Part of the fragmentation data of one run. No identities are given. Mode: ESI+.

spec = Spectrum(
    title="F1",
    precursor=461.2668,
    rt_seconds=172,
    peaks={254.145: 15, 232.128: 25, 221.139: 24, 210.116: 48, 188.102: 60, 177.109: 58, 166.088: 56, 144.075: 93, 133.083: 100, 89.056: 92}
)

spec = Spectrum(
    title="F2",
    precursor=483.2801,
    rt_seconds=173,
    peaks={481.253: 36, 232.128: 31, 210.116: 35, 188.102: 92, 177.110: 59, 166.089: 88, 155.098: 19, 144.075: 56, 133.084: 100, 89.055: 94}
)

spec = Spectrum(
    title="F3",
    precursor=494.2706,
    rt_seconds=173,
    peaks={494.271: 100, 492.271: 2, 491.764: 8, 491.262: 7, 483.777: 3, 188.101: 2, 166.090: 4, 151.037: 4, 144.077: 3, 133.081: 3}
)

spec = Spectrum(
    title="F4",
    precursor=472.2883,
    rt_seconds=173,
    peaks={469.256: 21, 221.136: 35, 199.126: 31, 177.111: 77, 155.094: 37, 146.091: 29, 133.084: 90, 124.077: 22, 102.063: 44, 89.055: 100}
)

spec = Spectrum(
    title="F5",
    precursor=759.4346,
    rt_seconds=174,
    peaks={759.434: 100, 757.203: 1, 756.501: 1, 755.486: 1, 731.383: 1, 624.534: 1, 418.168: 1, 417.162: 1, 325.193: 1, 245.155: 1}
)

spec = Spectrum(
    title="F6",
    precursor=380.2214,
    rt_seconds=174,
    peaks={345.192: 26, 188.100: 30, 173.099: 50, 166.088: 46, 151.084: 49, 147.101: 43, 144.074: 47, 133.083: 28, 103.072: 60, 89.056: 100}
)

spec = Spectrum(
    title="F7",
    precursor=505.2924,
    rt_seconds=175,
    peaks={313.058: 87, 295.050: 100, 267.056: 24, 210.116: 32, 188.102: 30, 177.111: 28, 166.090: 26, 144.074: 35, 133.083: 34, 89.056: 56}
)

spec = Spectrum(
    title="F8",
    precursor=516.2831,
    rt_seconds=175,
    peaks={516.284: 100, 513.271: 6, 307.149: 11, 305.138: 6, 233.080: 10, 211.169: 30, 193.159: 10, 191.139: 5, 133.085: 7, 89.055: 7}
)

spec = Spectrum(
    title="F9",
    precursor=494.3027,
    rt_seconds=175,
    peaks={459.135: 66, 305.028: 42, 303.031: 90, 301.096: 93, 285.066: 50, 283.150: 36, 267.058: 68, 177.108: 39, 133.083: 100, 89.054: 69}
)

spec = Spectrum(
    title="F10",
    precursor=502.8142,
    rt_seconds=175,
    peaks={459.133: 28, 313.058: 62, 295.048: 100, 291.125: 20, 285.063: 39, 267.054: 47, 233.079: 37, 230.067: 17, 177.111: 23, 133.083: 28}
)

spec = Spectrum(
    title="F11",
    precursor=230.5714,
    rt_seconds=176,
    peaks={225.064: 13, 215.022: 32, 207.053: 26, 197.012: 32, 179.001: 34, 163.025: 19, 160.990: 21, 149.057: 29, 106.034: 13, 105.030: 100}
)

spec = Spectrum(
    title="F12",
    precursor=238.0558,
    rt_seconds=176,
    peaks={230.994: 11, 226.998: 11, 220.989: 10, 212.982: 8, 211.096: 12, 200.983: 10, 150.062: 11, 149.057: 81, 133.101: 7, 105.030: 100}
)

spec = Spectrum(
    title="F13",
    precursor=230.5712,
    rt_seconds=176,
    peaks={225.063: 9, 215.023: 33, 207.052: 29, 197.011: 37, 178.999: 29, 163.026: 23, 160.987: 14, 149.057: 33, 145.016: 13, 105.030: 100}
)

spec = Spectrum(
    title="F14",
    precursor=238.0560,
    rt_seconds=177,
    peaks={213.993: 11, 212.981: 24, 195.924: 11, 182.974: 30, 163.074: 34, 150.060: 13, 149.058: 93, 139.073: 9, 106.036: 17, 105.031: 100}
)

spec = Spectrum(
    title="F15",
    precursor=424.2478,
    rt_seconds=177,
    peaks={195.112: 52, 188.104: 47, 177.111: 52, 166.088: 33, 151.084: 88, 147.098: 36, 144.073: 44, 133.082: 79, 103.072: 73, 89.056: 100}
)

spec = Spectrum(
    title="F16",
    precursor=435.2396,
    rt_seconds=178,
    peaks={435.239: 100, 433.225: 5, 265.018: 3, 233.075: 6, 199.123: 3, 177.108: 6, 133.084: 12, 124.082: 4, 103.072: 6, 89.054: 4}
)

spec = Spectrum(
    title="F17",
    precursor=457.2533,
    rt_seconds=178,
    peaks={457.252: 100, 455.233: 2, 454.747: 5, 454.245: 6, 247.058: 3, 233.079: 2, 173.095: 1, 147.099: 2, 144.076: 1, 133.082: 1}
)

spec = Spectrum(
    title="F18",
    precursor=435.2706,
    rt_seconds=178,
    peaks={221.139: 30, 177.110: 89, 155.096: 40, 147.101: 21, 133.083: 100, 124.079: 49, 103.071: 47, 102.065: 31, 89.055: 70, 87.039: 18}
)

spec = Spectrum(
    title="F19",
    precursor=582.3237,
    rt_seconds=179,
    peaks={582.323: 100, 579.846: 8, 579.313: 9, 571.838: 5, 571.326: 4, 221.137: 5, 177.109: 13, 155.096: 5, 133.084: 20, 89.053: 5}
)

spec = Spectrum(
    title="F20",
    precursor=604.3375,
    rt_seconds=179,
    peaks={604.336: 100, 602.356: 7, 601.857: 6, 601.327: 9, 593.347: 4, 276.157: 3, 254.142: 2, 232.131: 3, 133.085: 3, 89.054: 2}
)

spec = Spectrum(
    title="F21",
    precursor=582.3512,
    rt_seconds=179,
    peaks={265.165: 18, 243.153: 34, 221.141: 39, 199.125: 34, 177.110: 92, 155.097: 26, 146.091: 21, 133.084: 100, 102.064: 15, 89.056: 64}
)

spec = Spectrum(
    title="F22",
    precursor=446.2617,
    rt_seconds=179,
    peaks={234.075: 40, 233.077: 100, 195.113: 37, 188.102: 48, 177.112: 44, 173.097: 36, 166.088: 63, 151.082: 53, 147.098: 48, 103.072: 36}
)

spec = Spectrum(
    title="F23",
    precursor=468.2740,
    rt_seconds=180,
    peaks={195.110: 55, 188.104: 42, 173.096: 82, 166.089: 42, 151.082: 67, 147.100: 49, 144.074: 45, 133.083: 79, 103.072: 100, 89.055: 77}
)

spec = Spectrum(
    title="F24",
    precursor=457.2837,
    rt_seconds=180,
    peaks={233.078: 48, 199.123: 17, 177.112: 50, 155.096: 24, 146.092: 18, 133.084: 100, 124.077: 29, 103.071: 41, 102.064: 22, 89.056: 69}
)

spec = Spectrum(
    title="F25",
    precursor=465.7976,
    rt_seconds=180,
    peaks={464.238: 64, 188.105: 27, 177.110: 40, 173.099: 21, 166.089: 28, 151.084: 58, 147.101: 57, 133.082: 63, 103.072: 100, 89.054: 38}
)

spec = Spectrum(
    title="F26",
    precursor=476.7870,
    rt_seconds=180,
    peaks={475.276: 73, 468.773: 47, 468.277: 56, 265.142: 40, 177.108: 79, 173.098: 39, 144.075: 77, 133.082: 100, 103.072: 79, 89.054: 86}
)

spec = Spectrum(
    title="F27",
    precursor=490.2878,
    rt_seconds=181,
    peaks={195.111: 49, 188.103: 29, 177.112: 46, 173.096: 64, 166.087: 40, 151.083: 34, 144.074: 27, 133.083: 82, 103.071: 100, 89.057: 41}
)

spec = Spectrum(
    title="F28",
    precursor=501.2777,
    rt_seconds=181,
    peaks={501.278: 100, 499.271: 3, 498.775: 5, 498.266: 7, 490.287: 1, 277.103: 1, 217.121: 1, 188.101: 2, 133.081: 2, 103.073: 2}
)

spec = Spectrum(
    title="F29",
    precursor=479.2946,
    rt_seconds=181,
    peaks={199.124: 15, 177.111: 48, 168.104: 14, 155.098: 35, 147.098: 28, 146.091: 23, 133.083: 100, 124.078: 20, 103.071: 50, 89.054: 51}
)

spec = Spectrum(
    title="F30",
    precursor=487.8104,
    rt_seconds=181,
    peaks={486.252: 33, 195.107: 35, 188.102: 34, 173.096: 55, 166.089: 44, 151.084: 89, 147.098: 59, 133.086: 98, 103.071: 93, 89.055: 100}
)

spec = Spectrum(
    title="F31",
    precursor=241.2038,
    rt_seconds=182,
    peaks={241.204: 100, 203.125: 1, 140.140: 3, 124.116: 1, 123.114: 12, 84.076: 2, 81.065: 2}
)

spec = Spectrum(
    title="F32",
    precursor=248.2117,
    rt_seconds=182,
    peaks={248.212: 100, 203.134: 1, 176.081: 1, 175.067: 1, 149.096: 1, 140.141: 5, 129.049: 3, 123.114: 15, 84.075: 2, 81.064: 3}
)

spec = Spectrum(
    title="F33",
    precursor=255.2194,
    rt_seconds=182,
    peaks={255.220: 100, 208.146: 1, 185.114: 1, 154.156: 1, 150.059: 1, 149.058: 11, 123.113: 8, 121.093: 1, 98.094: 1, 81.064: 4}
)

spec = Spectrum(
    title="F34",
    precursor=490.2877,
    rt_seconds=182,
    peaks={217.124: 33, 195.110: 38, 173.097: 41, 166.091: 71, 151.081: 47, 147.100: 41, 144.078: 32, 133.084: 100, 103.071: 52, 89.054: 49}
)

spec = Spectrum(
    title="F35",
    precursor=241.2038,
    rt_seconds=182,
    peaks={241.204: 100, 140.142: 2, 124.118: 1, 123.115: 12, 84.075: 2, 81.065: 2}
)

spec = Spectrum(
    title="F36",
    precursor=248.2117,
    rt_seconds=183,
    peaks={248.212: 100, 239.105: 1, 232.124: 1, 203.086: 1, 160.991: 1, 154.152: 1, 140.140: 2, 129.050: 6, 123.114: 12, 81.065: 5}
)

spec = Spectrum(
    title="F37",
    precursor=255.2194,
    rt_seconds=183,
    peaks={255.220: 100, 235.067: 1, 217.802: 1, 195.085: 1, 169.083: 1, 154.159: 1, 124.116: 2, 123.113: 10, 103.076: 1, 81.066: 2}
)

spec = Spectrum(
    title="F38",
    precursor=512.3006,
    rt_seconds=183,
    peaks={509.430: 53, 195.109: 32, 188.102: 35, 177.112: 44, 173.098: 59, 151.083: 47, 144.075: 45, 133.082: 54, 103.071: 55, 89.056: 100}
)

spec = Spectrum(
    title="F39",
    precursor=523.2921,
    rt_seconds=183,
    peaks={523.292: 100, 520.786: 4, 221.138: 7, 177.111: 15, 155.097: 6, 147.099: 7, 133.084: 19, 124.078: 4, 103.072: 12, 89.055: 9}
)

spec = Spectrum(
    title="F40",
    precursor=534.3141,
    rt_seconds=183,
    peaks={232.129: 38, 210.116: 43, 195.111: 46, 173.097: 50, 166.091: 35, 151.083: 72, 147.099: 47, 133.083: 79, 103.071: 100, 89.055: 60}
)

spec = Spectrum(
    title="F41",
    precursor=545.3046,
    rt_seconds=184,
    peaks={545.304: 100, 543.340: 3, 542.804: 5, 542.298: 6, 534.309: 2, 337.105: 11, 144.072: 3, 133.084: 4, 102.065: 2, 89.055: 2}
)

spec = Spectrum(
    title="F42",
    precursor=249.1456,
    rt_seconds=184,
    peaks={249.146: 100, 220.104: 2, 218.085: 2, 165.068: 2, 123.114: 17, 123.097: 3, 117.009: 2, 98.093: 3, 84.075: 3, 82.069: 2}
)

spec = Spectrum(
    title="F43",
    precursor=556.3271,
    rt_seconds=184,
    peaks={217.124: 59, 210.115: 53, 195.108: 54, 173.096: 74, 166.087: 53, 151.083: 51, 147.101: 78, 133.084: 100, 103.072: 74, 89.056: 74}
)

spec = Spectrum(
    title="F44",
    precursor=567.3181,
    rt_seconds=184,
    peaks={567.318: 100, 565.340: 6, 564.821: 5, 564.309: 5, 556.832: 2, 556.323: 2, 217.123: 1, 177.111: 1, 173.097: 2, 103.074: 2}
)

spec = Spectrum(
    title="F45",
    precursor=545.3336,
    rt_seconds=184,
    peaks={337.106: 38, 243.152: 23, 199.124: 25, 177.111: 45, 155.097: 39, 133.084: 100, 124.078: 37, 103.071: 60, 102.064: 25, 89.055: 55}
)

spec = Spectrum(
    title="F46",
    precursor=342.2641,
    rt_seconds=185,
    peaks={342.265: 100, 325.218: 2, 265.136: 2, 239.127: 2, 207.107: 2, 163.075: 10, 153.090: 2, 140.143: 4, 127.072: 2, 123.112: 4}
)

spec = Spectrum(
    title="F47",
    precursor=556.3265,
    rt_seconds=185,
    peaks={553.328: 45, 195.110: 40, 188.102: 42, 177.114: 45, 173.096: 55, 151.084: 50, 147.099: 57, 133.084: 100, 103.071: 84, 89.056: 72}
)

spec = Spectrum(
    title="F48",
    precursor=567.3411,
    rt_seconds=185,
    peaks={565.355: 26, 565.316: 21, 221.138: 37, 199.123: 27, 177.111: 96, 155.095: 29, 147.099: 38, 133.083: 100, 103.071: 45, 89.055: 52}
)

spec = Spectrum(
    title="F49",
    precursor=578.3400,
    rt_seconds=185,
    peaks={195.111: 25, 188.104: 37, 177.111: 42, 173.095: 40, 166.088: 23, 151.083: 39, 147.099: 43, 133.084: 100, 103.070: 59, 89.056: 25}
)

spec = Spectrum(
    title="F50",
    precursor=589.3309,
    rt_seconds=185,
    peaks={589.329: 100, 587.354: 3, 587.311: 3, 586.850: 3, 586.821: 4, 586.318: 5, 173.097: 1, 151.083: 3, 133.084: 4, 103.070: 2}
)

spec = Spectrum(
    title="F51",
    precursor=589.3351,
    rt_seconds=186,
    peaks={589.331: 100, 586.848: 6, 221.138: 9, 199.124: 9, 177.111: 16, 155.098: 8, 147.101: 6, 133.083: 18, 103.072: 10, 89.055: 14}
)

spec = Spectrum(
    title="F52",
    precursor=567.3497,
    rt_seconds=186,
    peaks={565.372: 39, 565.307: 42, 564.802: 23, 564.305: 33, 177.112: 50, 155.096: 26, 133.085: 100, 124.077: 26, 103.071: 53, 89.054: 98}
)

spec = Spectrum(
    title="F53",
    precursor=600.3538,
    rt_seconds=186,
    peaks={597.360: 27, 210.117: 31, 195.110: 36, 188.101: 27, 177.112: 30, 173.096: 37, 166.089: 48, 133.084: 100, 103.071: 70, 89.056: 87}
)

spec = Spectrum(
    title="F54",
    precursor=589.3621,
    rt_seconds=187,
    peaks={586.321: 31, 243.147: 26, 221.138: 52, 199.121: 34, 177.111: 100, 155.098: 27, 133.083: 80, 103.072: 62, 102.063: 34, 89.056: 81}
)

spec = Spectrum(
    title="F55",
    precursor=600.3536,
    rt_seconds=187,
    peaks={597.359: 69, 597.319: 38, 217.125: 53, 177.111: 48, 173.096: 38, 151.083: 46, 147.103: 53, 133.084: 97, 103.073: 100, 89.054: 43}
)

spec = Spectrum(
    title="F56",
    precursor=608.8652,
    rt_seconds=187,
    peaks={608.858: 34, 221.143: 36, 177.111: 100, 175.097: 28, 155.098: 50, 147.100: 83, 133.084: 54, 124.078: 36, 103.073: 49, 89.055: 61}
)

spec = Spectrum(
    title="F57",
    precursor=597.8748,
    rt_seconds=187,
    peaks={596.343: 47, 595.340: 100, 188.102: 21, 177.111: 46, 173.101: 22, 168.105: 23, 151.083: 28, 144.073: 24, 133.086: 25, 89.056: 41}
)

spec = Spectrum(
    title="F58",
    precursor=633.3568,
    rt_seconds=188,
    peaks={633.356: 100, 631.368: 9, 630.877: 11, 265.165: 6, 177.113: 10, 155.098: 5, 147.098: 9, 133.082: 12, 103.072: 8, 89.055: 13}
)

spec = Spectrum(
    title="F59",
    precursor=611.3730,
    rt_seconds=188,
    peaks={609.861: 33, 609.327: 81, 608.870: 56, 221.139: 51, 177.110: 26, 155.097: 36, 147.098: 57, 133.082: 100, 103.073: 43, 89.054: 47}
)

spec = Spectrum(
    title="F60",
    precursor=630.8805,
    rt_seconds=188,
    peaks={630.888: 46, 177.112: 79, 151.083: 24, 147.100: 48, 146.094: 27, 133.083: 100, 124.076: 23, 103.070: 68, 102.065: 23, 89.056: 56}
)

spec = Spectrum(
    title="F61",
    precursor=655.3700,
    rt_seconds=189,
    peaks={655.370: 100, 653.388: 12, 652.885: 11, 337.101: 13, 221.140: 11, 177.112: 11, 147.100: 8, 133.081: 9, 124.075: 10, 103.072: 8}
)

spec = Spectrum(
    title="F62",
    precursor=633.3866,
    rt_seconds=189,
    peaks={582.899: 61, 365.141: 64, 351.179: 68, 265.163: 59, 263.119: 57, 177.107: 78, 146.092: 80, 140.089: 66, 133.082: 77, 89.055: 100}
)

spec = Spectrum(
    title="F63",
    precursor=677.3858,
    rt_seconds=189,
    peaks={677.383: 100, 675.423: 13, 675.396: 12, 674.895: 24, 674.381: 17, 365.134: 26, 221.141: 11, 177.110: 16, 133.083: 17, 103.071: 12}
)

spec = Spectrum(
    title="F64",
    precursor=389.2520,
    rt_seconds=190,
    peaks={389.250: 100, 357.138: 4, 333.169: 6, 321.150: 5, 291.188: 4, 269.133: 4, 233.098: 4, 212.925: 4, 179.063: 5, 169.095: 4}
)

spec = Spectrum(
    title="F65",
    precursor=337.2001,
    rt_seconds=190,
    peaks={337.199: 100, 335.218: 7, 335.181: 15, 251.146: 3, 237.082: 3, 231.072: 3, 230.089: 3, 219.098: 4, 179.070: 3, 105.070: 3}
)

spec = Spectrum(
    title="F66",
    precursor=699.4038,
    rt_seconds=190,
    peaks={699.402: 100, 697.418: 29, 697.337: 15, 640.866: 14, 524.311: 14, 491.179: 16, 351.197: 16, 350.716: 18, 197.099: 14, 139.074: 17}
)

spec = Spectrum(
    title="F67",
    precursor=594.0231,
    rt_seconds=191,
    peaks={592.316: 90, 591.658: 39, 591.318: 100, 461.244: 52, 417.151: 70, 353.190: 57, 221.140: 45, 177.113: 44, 146.092: 65, 133.084: 45}
)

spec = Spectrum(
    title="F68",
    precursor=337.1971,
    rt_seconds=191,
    peaks={337.198: 100, 335.182: 37, 265.107: 5, 249.138: 6, 235.130: 5, 191.099: 4, 151.098: 5, 137.092: 4, 121.038: 4, 99.077: 4}
)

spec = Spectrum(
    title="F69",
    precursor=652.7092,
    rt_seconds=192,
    peaks={650.255: 11, 483.790: 10, 429.290: 9, 338.106: 14, 337.103: 100, 323.184: 12, 199.129: 14, 177.115: 18, 146.092: 13, 89.053: 12}
)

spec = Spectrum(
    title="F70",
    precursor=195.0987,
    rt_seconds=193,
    peaks={195.100: 100, 179.111: 14, 175.074: 11, 169.064: 9, 155.042: 11, 153.008: 10, 151.116: 11, 149.134: 11, 113.059: 12, 111.091: 9}
)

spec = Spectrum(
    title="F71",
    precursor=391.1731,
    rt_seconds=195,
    peaks={391.173: 100, 389.196: 31, 374.226: 8, 373.224: 25, 355.208: 7, 297.101: 5, 232.131: 4, 227.127: 6, 189.111: 8, 111.077: 7}
)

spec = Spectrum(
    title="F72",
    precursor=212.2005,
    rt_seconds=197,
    peaks={212.201: 100, 175.143: 10, 155.140: 7, 150.061: 4, 149.057: 26, 141.093: 3, 135.115: 8, 105.029: 9, 99.039: 6, 93.069: 2}
)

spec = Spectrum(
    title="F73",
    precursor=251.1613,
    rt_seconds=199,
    peaks={251.162: 100, 244.136: 8, 233.162: 12, 229.034: 6, 218.850: 6, 216.077: 5, 195.082: 5, 169.958: 8, 164.073: 8, 133.100: 6}
)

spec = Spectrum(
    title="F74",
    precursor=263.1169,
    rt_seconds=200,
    peaks={263.115: 27, 261.109: 100, 255.103: 3, 253.010: 3, 243.120: 2, 241.100: 2, 219.092: 2, 201.119: 3, 170.044: 2, 156.994: 2}
)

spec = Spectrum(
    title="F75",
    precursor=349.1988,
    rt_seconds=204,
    peaks={349.198: 100, 347.188: 5, 347.146: 28, 347.117: 7, 330.266: 4, 290.130: 4, 265.208: 2, 195.102: 2, 173.111: 4, 155.106: 3}
)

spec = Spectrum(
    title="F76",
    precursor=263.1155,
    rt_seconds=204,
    peaks={263.116: 23, 261.110: 100, 182.976: 2, 140.076: 1, 139.071: 2, 91.050: 1}
)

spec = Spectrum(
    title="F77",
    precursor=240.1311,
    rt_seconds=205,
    peaks={164.077: 10, 163.074: 100, 123.041: 2, 117.088: 10, 106.033: 2, 105.030: 24, 99.077: 1}
)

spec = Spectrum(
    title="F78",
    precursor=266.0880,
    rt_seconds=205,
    peaks={254.019: 9, 253.015: 100, 235.006: 21, 200.985: 15, 194.971: 12, 182.969: 15, 164.077: 9, 163.073: 28, 117.091: 13, 105.030: 49}
)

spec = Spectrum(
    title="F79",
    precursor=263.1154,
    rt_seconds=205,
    peaks={263.115: 31, 261.109: 100, 105.029: 2}
)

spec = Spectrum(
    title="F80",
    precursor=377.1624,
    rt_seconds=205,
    peaks={313.095: 2, 295.085: 4, 277.076: 1, 260.099: 2, 259.104: 7, 258.102: 100, 209.064: 2, 206.088: 4, 197.082: 7, 197.011: 2}
)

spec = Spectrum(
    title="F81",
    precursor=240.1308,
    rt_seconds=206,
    peaks={164.077: 8, 163.074: 100, 123.041: 2, 117.089: 13, 106.032: 2, 105.030: 24, 99.077: 1}
)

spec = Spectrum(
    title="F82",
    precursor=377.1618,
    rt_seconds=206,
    peaks={313.096: 2, 295.085: 3, 277.074: 1, 260.100: 1, 259.105: 7, 258.101: 100, 215.025: 2, 206.088: 5, 197.081: 6, 191.060: 1}
)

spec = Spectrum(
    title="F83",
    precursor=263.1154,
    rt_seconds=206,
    peaks={263.117: 27, 261.110: 100, 253.020: 2, 140.077: 1}
)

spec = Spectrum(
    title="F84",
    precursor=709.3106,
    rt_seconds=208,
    peaks={472.193: 26, 471.189: 100, 276.156: 18, 271.171: 24, 199.124: 15, 188.102: 29, 177.109: 24, 146.088: 30, 133.085: 29, 89.055: 28}
)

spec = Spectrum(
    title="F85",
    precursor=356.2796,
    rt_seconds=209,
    peaks={356.280: 100, 354.089: 16, 295.150: 12, 236.141: 8, 235.129: 93, 176.116: 12, 175.111: 20, 169.092: 8, 163.075: 13, 131.084: 11}
)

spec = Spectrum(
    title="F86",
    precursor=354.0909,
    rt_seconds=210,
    peaks={354.091: 100, 352.216: 6, 319.198: 2, 235.132: 4, 184.999: 10, 182.074: 3, 181.072: 3, 175.111: 2, 170.092: 5, 169.087: 16}
)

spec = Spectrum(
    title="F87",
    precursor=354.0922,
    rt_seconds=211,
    peaks={354.091: 100, 352.218: 27, 314.045: 6, 233.084: 5, 185.003: 19, 169.088: 17, 167.110: 7, 163.070: 9, 157.083: 6, 127.110: 6}
)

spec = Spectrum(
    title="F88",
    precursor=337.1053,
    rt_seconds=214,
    peaks={337.105: 100, 335.217: 10, 335.186: 15, 290.074: 2, 272.154: 2, 237.071: 3, 214.106: 2, 211.137: 2, 133.966: 2, 119.081: 3}
)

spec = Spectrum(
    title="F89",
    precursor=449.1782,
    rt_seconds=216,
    peaks={449.180: 100, 447.289: 4, 447.236: 12, 446.258: 3, 429.252: 5, 387.207: 3, 351.211: 3, 333.104: 3, 241.141: 5, 133.062: 8}
)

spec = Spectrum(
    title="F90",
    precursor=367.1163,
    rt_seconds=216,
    peaks={367.119: 64, 365.236: 42, 365.193: 36, 365.136: 100, 348.259: 17, 235.143: 10, 223.090: 10, 222.094: 12, 183.102: 11, 121.101: 10}
)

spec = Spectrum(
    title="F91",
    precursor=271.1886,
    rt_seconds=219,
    peaks={271.188: 100, 253.205: 9, 252.204: 11, 251.195: 8, 237.058: 8, 224.165: 7, 179.101: 7, 139.009: 9, 135.087: 8, 113.060: 9}
)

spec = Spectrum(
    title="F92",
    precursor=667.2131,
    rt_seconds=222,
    peaks={665.412: 10, 665.342: 18, 609.257: 13, 561.328: 9, 427.240: 9, 354.104: 25, 353.099: 100, 338.110: 10, 337.104: 40, 335.215: 9}
)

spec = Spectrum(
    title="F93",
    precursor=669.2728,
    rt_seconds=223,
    peaks={669.274: 100, 666.354: 4, 610.252: 11, 609.251: 24, 549.230: 11, 429.191: 6, 353.100: 20, 338.107: 5, 337.105: 15, 227.142: 6}
)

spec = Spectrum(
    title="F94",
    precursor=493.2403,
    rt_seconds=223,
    peaks={493.240: 100, 491.293: 18, 469.130: 5, 396.148: 4, 361.173: 5, 337.200: 5, 309.162: 6, 189.088: 4, 149.055: 7, 99.037: 4}
)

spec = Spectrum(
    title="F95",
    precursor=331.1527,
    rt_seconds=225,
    peaks={331.153: 100, 329.179: 12, 293.213: 10, 273.156: 10, 166.065: 11, 165.056: 37, 163.110: 11, 150.060: 13, 149.057: 64, 123.038: 14}
)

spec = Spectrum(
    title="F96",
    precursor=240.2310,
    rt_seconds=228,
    peaks={240.232: 100, 221.109: 2, 183.174: 7, 183.067: 2, 176.986: 1, 163.073: 12, 107.087: 1, 99.075: 1, 97.097: 2, 75.001: 2}
)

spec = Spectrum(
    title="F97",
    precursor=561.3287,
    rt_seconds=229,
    peaks={561.337: 100, 559.307: 44, 544.325: 36, 543.314: 100, 525.301: 91, 401.221: 68, 387.240: 56, 373.224: 71, 355.215: 56, 213.110: 45}
)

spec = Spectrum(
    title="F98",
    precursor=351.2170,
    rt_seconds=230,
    peaks={351.215: 100, 349.330: 6, 349.205: 26, 328.184: 4, 253.171: 3, 246.116: 4, 234.117: 3, 167.106: 5, 151.086: 4, 118.078: 3}
)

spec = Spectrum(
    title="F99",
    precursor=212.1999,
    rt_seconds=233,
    peaks={212.198: 100, 206.002: 7, 199.060: 6, 193.155: 10, 189.135: 7, 164.988: 6, 150.060: 18, 149.059: 69, 105.030: 22, 83.045: 6}
)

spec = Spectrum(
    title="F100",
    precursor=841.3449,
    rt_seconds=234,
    peaks={841.350: 100, 839.402: 5, 783.333: 3, 782.321: 11, 781.315: 18, 722.319: 3, 721.305: 7, 601.271: 3, 558.315: 4, 183.100: 3}
)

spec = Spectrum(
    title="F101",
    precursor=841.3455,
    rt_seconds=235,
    peaks={841.346: 100, 783.341: 2, 782.327: 4, 781.326: 15, 722.318: 3, 721.309: 7, 661.290: 2, 541.242: 2, 481.212: 1, 279.180: 2}
)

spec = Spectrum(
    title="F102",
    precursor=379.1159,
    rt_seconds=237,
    peaks={379.115: 100, 377.229: 8, 377.189: 21, 377.148: 7, 363.215: 9, 317.207: 11, 307.130: 7, 265.136: 8, 251.126: 7, 225.105: 7}
)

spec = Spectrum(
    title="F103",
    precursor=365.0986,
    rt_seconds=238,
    peaks={363.252: 51, 363.220: 44, 363.173: 34, 349.261: 43, 348.255: 78, 226.116: 36, 195.035: 43, 157.098: 38, 149.059: 100, 109.025: 31}
)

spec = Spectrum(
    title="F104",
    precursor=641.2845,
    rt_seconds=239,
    peaks={641.287: 100, 639.338: 22, 638.308: 7, 471.196: 12, 453.218: 7, 453.171: 12, 316.289: 8, 311.175: 9, 228.130: 7, 227.126: 12}
)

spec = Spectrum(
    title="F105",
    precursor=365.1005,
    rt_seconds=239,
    peaks={365.097: 100, 363.250: 4, 333.014: 3, 274.157: 3, 241.141: 11, 195.097: 3, 165.098: 3, 125.100: 4, 111.112: 3, 105.029: 6}
)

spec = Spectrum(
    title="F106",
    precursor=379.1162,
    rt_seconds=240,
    peaks={379.115: 100, 377.238: 26, 361.165: 10, 360.272: 8, 345.205: 10, 273.142: 9, 261.159: 8, 223.106: 9, 220.131: 8, 109.060: 9}
)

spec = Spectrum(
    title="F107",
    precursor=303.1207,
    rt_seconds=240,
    peaks={303.121: 100, 286.146: 8, 273.143: 9, 268.269: 12, 265.237: 10, 241.236: 15, 240.231: 41, 228.099: 10, 203.916: 9, 196.050: 8}
)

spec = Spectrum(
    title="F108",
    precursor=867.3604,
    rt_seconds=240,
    peaks={867.362: 100, 864.504: 5, 808.339: 6, 807.339: 12, 747.323: 4, 687.311: 5, 437.186: 4, 371.326: 5, 305.191: 4, 268.269: 4}
)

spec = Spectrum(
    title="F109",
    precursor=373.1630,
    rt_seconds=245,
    peaks={373.163: 50, 371.330: 12, 371.278: 12, 371.223: 5, 357.230: 4, 354.298: 4, 353.206: 4, 269.266: 20, 268.264: 100, 181.123: 4}
)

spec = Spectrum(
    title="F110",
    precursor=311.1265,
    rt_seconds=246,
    peaks={311.126: 100, 293.207: 21, 293.173: 10, 292.200: 12, 277.219: 24, 259.205: 10, 207.147: 12, 173.114: 21, 165.089: 10, 142.938: 15}
)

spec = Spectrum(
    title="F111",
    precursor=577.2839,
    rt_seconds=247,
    peaks={577.286: 12, 575.308: 10, 337.099: 12, 312.129: 15, 311.126: 100, 291.152: 8, 261.116: 9, 204.124: 8, 155.125: 8, 142.937: 9}
)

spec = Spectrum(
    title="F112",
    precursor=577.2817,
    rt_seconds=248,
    peaks={575.394: 11, 575.317: 15, 369.223: 9, 337.107: 17, 319.201: 8, 312.129: 33, 311.128: 100, 206.129: 9, 149.092: 9, 142.934: 17}
)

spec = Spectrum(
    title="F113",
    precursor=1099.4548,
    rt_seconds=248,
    peaks={1099.452: 100, 1040.426: 5, 1039.435: 7, 1030.680: 2, 979.403: 2, 919.398: 2, 799.354: 2, 679.302: 2, 537.288: 3, 179.105: 3}
)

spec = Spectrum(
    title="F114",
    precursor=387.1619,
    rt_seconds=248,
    peaks={385.264: 14, 377.152: 12, 359.142: 32, 344.883: 15, 343.131: 13, 341.131: 100, 323.128: 13, 172.946: 18, 154.931: 12, 136.920: 21}
)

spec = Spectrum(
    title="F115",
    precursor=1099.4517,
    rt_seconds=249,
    peaks={1099.455: 100, 1041.438: 1, 1040.440: 5, 1039.435: 8, 1031.587: 2, 980.430: 1, 979.420: 3, 919.400: 2, 537.286: 2, 417.253: 1}
)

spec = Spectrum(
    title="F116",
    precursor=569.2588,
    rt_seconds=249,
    peaks={569.256: 100, 566.294: 13, 337.107: 39, 311.148: 10, 261.111: 12, 244.168: 10, 207.135: 11, 191.106: 20, 149.057: 23, 111.077: 15}
)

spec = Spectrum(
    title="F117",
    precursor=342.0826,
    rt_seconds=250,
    peaks={342.084: 17, 285.027: 10, 284.028: 10, 283.026: 75, 281.031: 9, 265.014: 13, 239.001: 19, 150.060: 10, 149.057: 100, 105.030: 78}
)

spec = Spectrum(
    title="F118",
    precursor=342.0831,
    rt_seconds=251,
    peaks={342.083: 15, 285.025: 12, 284.030: 15, 283.027: 82, 265.017: 19, 239.000: 16, 220.989: 7, 150.060: 12, 149.057: 100, 105.030: 83}
)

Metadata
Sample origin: Homo sapiens
Acquired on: maXis
Material: skin
Clinical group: healthy
Project: DrugMetabolism
Tags: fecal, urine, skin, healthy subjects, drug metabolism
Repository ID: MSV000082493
